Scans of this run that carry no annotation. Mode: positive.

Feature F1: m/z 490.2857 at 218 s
5-30%	89.060 254.143 265.163 283.178 477.256
above 30% of base peak	103.073 131.070 133.087 147.101 177.114

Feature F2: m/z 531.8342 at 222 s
above 30% of base peak	89.060 103.076 133.086 147.104 177.113 217.125 221.140 227.079 300.869 341.224

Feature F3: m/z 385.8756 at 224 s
5-30%	89.063 173.089 190.051 233.057 249.030 262.120 273.852 326.095
above 30% of base peak	383.872 384.202

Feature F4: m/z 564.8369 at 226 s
above 30% of base peak	89.057 103.075 107.072 133.087 147.101 162.110 177.110 221.139 313.154 512.499

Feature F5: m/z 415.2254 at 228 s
5-30%	233.075 238.924 279.830 350.054
above 30% of base peak	89.063 133.089 147.103 177.114 271.075 413.219

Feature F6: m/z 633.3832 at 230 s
5-30%	117.059 148.091 238.133 284.174 332.034
above 30% of base peak	89.062 103.076 117.092 133.085 147.102

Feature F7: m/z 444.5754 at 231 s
above 30% of base peak	89.058 103.076 129.048 133.088 166.090 177.110 188.097 196.087 405.221 442.905

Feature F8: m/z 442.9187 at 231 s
above 30% of base peak	89.060 103.075 177.111 188.098 195.107 207.059 209.139 213.100 217.127 407.220

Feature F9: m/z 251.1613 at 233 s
5-30%	99.986 167.059 207.137 212.920 216.942 221.923 228.969 234.956 237.001
above 30% of base peak	251.161

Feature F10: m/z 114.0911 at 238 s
5-30%	97.066
above 30% of base peak	114.091

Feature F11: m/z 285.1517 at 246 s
5-30%	191.067 218.884 221.147 227.124 227.175 237.078 254.951 283.195
above 30% of base peak	283.158 285.152

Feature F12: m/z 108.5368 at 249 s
5-30%	97.518 99.040 99.532
above 30% of base peak	89.506 98.512

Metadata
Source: Homo sapiens
Acquired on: maXis
Material: skin swab, upper back
Time: Week 7
Clinical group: healthy
Method: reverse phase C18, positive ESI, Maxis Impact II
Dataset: Lululemon clothes study
Tags: clothes, beauty
